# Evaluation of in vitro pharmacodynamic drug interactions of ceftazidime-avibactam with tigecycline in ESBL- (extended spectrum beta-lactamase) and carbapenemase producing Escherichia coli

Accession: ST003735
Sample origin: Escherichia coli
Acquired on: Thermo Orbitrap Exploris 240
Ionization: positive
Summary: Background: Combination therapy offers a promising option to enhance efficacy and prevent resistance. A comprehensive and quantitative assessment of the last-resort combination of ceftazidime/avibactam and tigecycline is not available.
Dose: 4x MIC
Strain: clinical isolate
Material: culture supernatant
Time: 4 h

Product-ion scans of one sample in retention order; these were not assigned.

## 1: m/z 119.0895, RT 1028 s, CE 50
73.0843|1000;
79.3449|690;
92.3286|542

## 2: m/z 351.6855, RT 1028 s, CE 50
70.0650|275;
70.3863|155;
97.5674|180;
157.3347|189;
182.8155|175;
218.2774|165;
228.4134|1000

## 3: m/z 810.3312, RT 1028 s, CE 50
106.6990|177;
132.7084|228;
228.4095|1000;
228.4681|337;
254.9228|177;
790.2370|216

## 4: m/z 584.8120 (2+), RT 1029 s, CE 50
166.4142|307;
180.2979|319;
227.1848|293;
228.4282|1000;
272.0114|325;
370.6412|297;
495.7767|306;
536.0309|302;
546.9211|301;
584.8184|563

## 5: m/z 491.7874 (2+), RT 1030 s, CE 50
103.2435|295;
110.0714|956;
197.1283|670;
228.4167|1000;
355.2227|527;
369.2165|560;
411.7660|733;
425.7637|362;
867.6834|304

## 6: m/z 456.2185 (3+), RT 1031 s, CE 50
190.2274|299;
228.4025|1000;
228.4343|807;
1052.4954|349;
1109.6930|307

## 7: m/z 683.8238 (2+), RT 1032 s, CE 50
187.1018|274;
228.4074|1000;
308.9824|279;
659.4987|300;
710.5145|261;
985.9967|267

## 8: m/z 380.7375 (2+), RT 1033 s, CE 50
84.0808|808;
88.6345|204;
129.1019|249;
146.0708|176;
154.9533|186;
228.4174|1000;
260.6200|216

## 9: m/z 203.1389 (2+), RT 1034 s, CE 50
50.7496|258;
84.0810|304;
86.0965|890;
93.5164|269;
94.7259|238;
104.4010|292;
132.1028|310;
145.4812|291;
228.4140|1000;
275.2392|256;
299.9607|272;
334.2030|289

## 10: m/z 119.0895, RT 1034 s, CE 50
51.9469|619;
73.0840|1000;
103.0543|579;
119.0895|610

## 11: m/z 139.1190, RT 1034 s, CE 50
48.3641|548;
92.1102|1000;
120.9434|557

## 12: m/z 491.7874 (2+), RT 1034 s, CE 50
110.0717|1000;
111.7544|305;
114.6072|345;
196.3454|329;
228.4179|783;
258.3910|355;
369.2135|350;
425.7620|385;
502.3587|306;
967.8110|348

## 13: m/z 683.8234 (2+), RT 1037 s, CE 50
228.4282|1000;
409.7215|183;
742.0314|191;
906.4156|225

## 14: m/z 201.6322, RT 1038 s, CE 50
60.0555|246;
69.0477|90;
70.0650|1000;
116.0696|110

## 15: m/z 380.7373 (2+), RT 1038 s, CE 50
84.0808|872;
154.8014|191;
228.4167|1000

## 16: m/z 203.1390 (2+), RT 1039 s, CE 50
54.5930|158;
57.6184|188;
58.3812|178;
66.5638|177;
67.5717|203;
78.6635|202;
84.0806|988;
86.0968|633;
132.1021|240;
158.5752|193;
228.4084|1000;
228.4401|319;
262.0750|190;
381.8777|237

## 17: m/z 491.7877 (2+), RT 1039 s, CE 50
110.0716|179;
228.4180|1000;
230.0842|151;
449.5134|149;
525.4791|132;
725.2490|141

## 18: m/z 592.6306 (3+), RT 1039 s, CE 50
152.4100|158;
228.4173|1000;
387.6583|137;
734.6569|154;
806.2053|137;
1005.6096|150

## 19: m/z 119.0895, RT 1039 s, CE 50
49.0361|406;
73.0843|1000;
91.0543|454;
99.0038|401

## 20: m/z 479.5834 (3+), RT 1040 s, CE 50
169.7453|463;
209.2625|433;
228.4202|1000;
367.1448|431;
419.6804|484;
425.6096|415;
1115.1075|541

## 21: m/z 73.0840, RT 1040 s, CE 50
56.0575|956;
73.0840|1000

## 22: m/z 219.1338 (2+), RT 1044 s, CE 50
53.2999|176;
60.0443|692;
63.9994|180;
72.0808|279;
74.0600|1000;
84.0807|998;
86.0965|694;
106.1678|198;
173.1281|294;
224.9012|173;
228.4291|792;
332.5445|158

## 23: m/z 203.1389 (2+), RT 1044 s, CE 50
83.3538|114;
84.0808|529;
86.0967|144;
92.4384|122;
109.1919|121;
188.7315|108;
197.2606|109;
221.4823|120;
228.4169|1000;
264.9384|114;
269.0024|139;
308.1176|110

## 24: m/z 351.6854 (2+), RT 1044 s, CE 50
95.0598|466;
218.9498|437;
228.4015|1000;
228.4294|816;
235.5104|441;
402.4633|407;
538.1820|568

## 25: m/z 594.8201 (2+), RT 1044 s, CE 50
150.6603|217;
228.4126|1000;
233.2512|244;
648.2902|228;
802.7257|260

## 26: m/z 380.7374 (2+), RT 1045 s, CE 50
79.9605|237;
84.0809|1000;
84.3785|211;
114.7456|219;
129.1024|293;
228.4020|927;
228.4340|878;
258.1564|256;
551.3721|298;
624.5617|270

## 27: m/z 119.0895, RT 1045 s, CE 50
71.8989|550;
72.0806|668;
73.0841|1000;
91.0543|672

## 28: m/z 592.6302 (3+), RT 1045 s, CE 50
228.4185|1000;
389.9413|226;
391.6939|212

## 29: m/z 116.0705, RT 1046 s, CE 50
70.0651|1000;
116.0705|221

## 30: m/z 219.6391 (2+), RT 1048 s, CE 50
56.0496|61;
57.9637|45;
60.0443|84;
67.0543|54;
72.0806|68;
74.0601|125;
84.0807|1000;
86.0966|107;
91.0544|67;
119.0487|55;
126.3573|38;
129.1023|65;
136.0755|135;
143.7981|49;
165.0542|46;
169.1262|45;
202.2987|44;
228.4064|85;
228.4329|54;
231.5242|43;
338.6559|40

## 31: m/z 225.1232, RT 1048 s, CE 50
58.0650|1000;
84.0443|940;
86.0606|287;
86.0962|646;
168.0694|680;
206.8726|300;
225.1255|521

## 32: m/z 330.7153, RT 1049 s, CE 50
50.5757|131;
64.3222|144;
70.0651|384;
78.7646|162;
84.0808|1000;
141.3226|140;
160.8054|144;
171.3908|145;
228.4002|349;
228.4316|553

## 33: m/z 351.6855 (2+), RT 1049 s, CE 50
86.0600|681;
116.7757|453;
117.3400|440;
177.2639|414;
228.4024|950;
228.4318|1000;
305.3193|538;
333.1522|459;
359.3526|413;
483.8935|446;
510.4694|460

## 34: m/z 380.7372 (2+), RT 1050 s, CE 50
84.0807|701;
91.9762|218;
129.1021|287;
153.1362|242;
160.9180|248;
173.0470|243;
196.9248|229;
228.4120|1000;
341.6153|234;
740.5109|258

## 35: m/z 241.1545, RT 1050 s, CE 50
70.0652|660;
72.0808|1000;
86.0966|548;
153.8303|281;
184.1425|252;
241.1562|584

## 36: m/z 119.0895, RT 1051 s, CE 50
73.0840|1000;
74.9818|452;
78.9134|448;
103.0545|579

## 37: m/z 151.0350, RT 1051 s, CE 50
46.4244|869;
47.6112|813;
56.0495|1000;
57.6239|810;
59.5230|814;
59.5366|901;
60.2489|899;
71.3989|812;
87.9346|831

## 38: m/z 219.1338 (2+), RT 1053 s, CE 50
56.0493|102;
60.0444|114;
62.6642|54;
69.7409|48;
74.0602|158;
74.9701|48;
79.5714|45;
82.5961|45;
84.0807|1000;
85.0844|46;
86.0963|81;
129.1030|53;
136.0759|107;
161.3714|51;
166.1388|47;
167.6339|46;
183.6633|47;
209.7448|53;
228.4191|144;
276.6039|54

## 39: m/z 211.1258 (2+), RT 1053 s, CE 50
56.0492|108;
58.4273|72;
64.0937|67;
70.0650|414;
72.0807|139;
79.6278|65;
84.0443|87;
84.0807|1000;
86.0966|103;
86.9956|78;
98.0601|584;
101.8809|72;
111.0555|114;
136.0757|107;
176.7572|76;
228.4036|288;
228.4350|187;
240.8952|74

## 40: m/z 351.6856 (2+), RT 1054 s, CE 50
86.0604|259;
91.4364|207;
169.4414|234;
175.2157|208;
228.4280|1000

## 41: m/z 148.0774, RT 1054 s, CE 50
48.0468|289;
84.0444|846;
85.0840|1000;
88.7587|297

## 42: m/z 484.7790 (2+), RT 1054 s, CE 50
135.4263|199;
183.6420|199;
228.4178|1000;
345.1916|196;
473.8215|180;
652.9340|188

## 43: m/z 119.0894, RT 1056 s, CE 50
73.0840|1000;
79.0850|438

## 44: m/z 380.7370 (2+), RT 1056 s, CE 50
84.0809|530;
102.4669|287;
228.4029|1000;
228.4333|585;
333.6027|292;
468.7601|315;
500.0802|304;
532.6631|346;
581.1702|375

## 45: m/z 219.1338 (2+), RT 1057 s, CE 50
60.0445|231;
73.2937|103;
74.0599|285;
81.2250|105;
84.0805|1000;
86.0964|265;
93.8662|101;
112.7265|95;
189.6346|104;
228.4244|241

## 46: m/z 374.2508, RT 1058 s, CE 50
70.0653|1000;
84.0806|457;
163.9506|324;
374.2489|330

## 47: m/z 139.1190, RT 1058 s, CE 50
40.6418|889;
78.5932|782;
89.6188|835;
92.1102|1000;
104.5405|982;
104.7930|948

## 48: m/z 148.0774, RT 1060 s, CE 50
47.7040|362;
70.2547|393;
84.0445|1000;
85.0842|990

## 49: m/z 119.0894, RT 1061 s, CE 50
40.2168|551;
54.3165|490;
59.1991|496;
67.5412|499;
73.0840|1000;
83.3977|532;
91.0544|813;
93.6600|508

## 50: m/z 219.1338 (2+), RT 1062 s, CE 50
57.9365|182;
59.1116|199;
60.0444|642;
68.6439|173;
74.0601|741;
83.3728|169;
84.0810|562;
86.0963|506;
228.3988|277;
228.4295|1000

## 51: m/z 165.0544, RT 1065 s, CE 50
95.0494|1000;
119.0496|586;
120.0796|300;
123.0445|740
